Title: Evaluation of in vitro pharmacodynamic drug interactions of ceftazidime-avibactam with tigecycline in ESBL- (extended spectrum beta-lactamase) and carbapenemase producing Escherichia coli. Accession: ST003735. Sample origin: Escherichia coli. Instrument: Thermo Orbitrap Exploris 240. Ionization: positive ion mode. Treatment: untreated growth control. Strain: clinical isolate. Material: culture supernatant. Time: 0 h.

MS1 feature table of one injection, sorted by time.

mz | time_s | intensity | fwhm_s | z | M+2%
228.4187 | 228 | 7.7e5 | 6 | - | -
69.0697 | 228 | 6.6e5 | 7 | - | -
654.4285 | 228 | 5.8e5 | 7 | - | -
231.1640 | 229 | 6.8e6 | 7 | - | -
385.2442 | 229 | 4.0e6 | 15 | - | -
493.2287 | 229 | 2.3e6 | 18 | - | -
229.1483 | 229 | 2.2e6 | 4 | - | -
492.2894 | 229 | 1.8e6 | 22 | 1 | -
231.1581 | 229 | 1.2e6 | 7 | - | -
264.1455 | 229 | 9.7e5 | 7 | - | -
627.4066 | 231 | 1.4e6 | 13 | 1 | -
200.1279 | 231 | 9.7e5 | 17 | - | -
259.1285 | 231 | 7.2e5 | 21 | - | -
160.1330 | 232 | 3.3e6 | 20 | 1 | -
196.0967 | 232 | 7.0e5 | 17 | - | -
352.1630 | 232 | 7.0e5 | 14 | - | -
555.3856 | 232 | 6.0e5 | 11 | - | -
560.3283 | 232 | 5.9e5 | 31 | - | -
221.0919 | 233 | 5.0e6 | 19 | 1 | -
120.0806 | 233 | 1.6e6 | 9 | - | -
271.1763 | 233 | 1.2e6 | 17 | - | -
221.1032 | 234 | 9.5e5 | 28 | - | -
257.1858 | 234 | 8.9e5 | 39 | - | -
131.1177 | 235 | 2.8e6 | 16 | 1 | -
426.2020 | 235 | 1.9e6 | 20 | 1 | -
229.2008 | 235 | 8.1e5 | 10 | - | -
639.4051 | 235 | 7.1e5 | 17 | 1 | -
542.3540 | 236 | 2.1e6 | 18 | 1 | -
548.2838 | 236 | 1.1e6 | 26 | 1 | -
779.5121 | 236 | 7.8e5 | 19 | - | -
104.1068 | 237 | 6.8e6 | 13 | - | -
60.0443 | 239 | 1.2e6 | 40 | - | -
442.2655 | 240 | 1.6e6 | 19 | 1 | -
84.0806 | 240 | 6.3e5 | 23 | - | -
120.0806 | 241 | 2.6e6 | 9 | - | -
576.3409 | 241 | 1.4e6 | 16 | - | -
454.2654 | 242 | 7.1e5 | 16 | - | -
348.1949 | 243 | 1.4e6 | 12 | 1 | -
267.1607 | 244 | 6.2e5 | 7 | - | -
229.1466 | 245 | 6.1e6 | 9 | - | -
738.4747 | 245 | 2.9e6 | 16 | 1 | -
435.1758 | 245 | 9.7e5 | 36 | - | -
265.1457 | 245 | 5.9e5 | 21 | - | -
532.3096 | 246 | 1.3e6 | 23 | - | -
339.1659 | 247 | 4.1e6 | 18 | 1 | -
355.1497 | 248 | 2.8e6 | 29 | - | -
127.1228 | 248 | 7.0e5 | 18 | - | -
265.1637 | 248 | 5.9e5 | 8 | - | -
327.2103 | 248 | 3.6e6 | 37 | - | -
120.0806 | 248 | 3.6e6 | 6 | - | -
596.3278 | 248 | 6.8e5 | 10 | - | -
752.5095 | 248 | 6.4e5 | 13 | - | -
242.1946 | 248 | 6.2e5 | 11 | - | -
72.0806 | 249 | 4.1e6 | 9 | - | -
295.1761 | 249 | 2.6e6 | 27 | - | -
392.1926 | 249 | 7.0e5 | 11 | - | -
167.0894 | 250 | 1.6e6 | 17 | - | -
751.5061 | 251 | 1.3e6 | 13 | - | -
254.1496 | 251 | 6.4e5 | 61 | - | -
656.3647 | 252 | 9.7e5 | 16 | - | -
229.1867 | 252 | 6.3e5 | 4 | - | -
311.1598 | 253 | 1.2e6 | 18 | - | -
120.0806 | 254 | 4.2e6 | 6 | - | -
635.4118 | 254 | 3.8e6 | 16 | 1 | -
361.1949 | 254 | 2.3e6 | 35 | - | -
530.3542 | 254 | 1.8e6 | 35 | - | -
583.2965 | 254 | 1.8e6 | 19 | - | -
267.1102 | 254 | 1.2e6 | 10 | - | -
232.1617 | 254 | 1.1e6 | 20 | - | -
554.3541 | 254 | 9.4e5 | 20 | - | -
663.3221 | 254 | 8.7e5 | 19 | - | -
414.2342 | 254 | 7.0e5 | 3 | - | -
588.3901 | 254 | 5.9e5 | 6 | - | -
578.3210 | 255 | 1.4e6 | 44 | 1 | -
432.1891 | 255 | 1.2e6 | 14 | - | -
458.3051 | 255 | 9.8e5 | 25 | - | -
787.4576 | 255 | 6.2e5 | 7 | - | -
70.0642 | 256 | 7.4e6 | 5 | 1 | -
74.0711 | 256 | 5.2e6 | 7 | - | -
229.1070 | 256 | 4.1e6 | 19 | 1 | -
229.1684 | 256 | 1.8e6 | 15 | - | -
583.3919 | 256 | 1.3e6 | 8 | - | -
144.0654 | 256 | 6.7e5 | 21 | - | -
587.3869 | 257 | 1.8e6 | 7 | - | -
416.2154 | 257 | 1.3e6 | 13 | - | -
467.2972 | 257 | 1.0e6 | 7 | - | -
543.3602 | 257 | 9.3e5 | 8 | - | -
539.3182 | 258 | 6.7e6 | 22 | 1 | 7
395.2368 | 258 | 4.5e6 | 16 | 1 | -
457.3017 | 258 | 4.5e6 | 19 | - | -
251.1365 | 258 | 2.3e6 | 13 | - | -
686.3595 | 258 | 6.8e5 | 15 | - | -
479.2842 | 258 | 6.1e5 | 10 | - | -
536.3049 | 259 | 9.7e5 | 23 | - | -
669.3960 | 259 | 8.7e5 | 10 | - | -
558.3125 | 259 | 7.7e5 | 16 | - | -
229.2013 | 260 | 4.1e6 | 21 | - | -
183.1490 | 260 | 2.3e6 | 24 | - | -
132.0984 | 260 | 9.2e5 | 8 | - | -
346.2333 | 260 | 8.3e5 | 14 | - | -
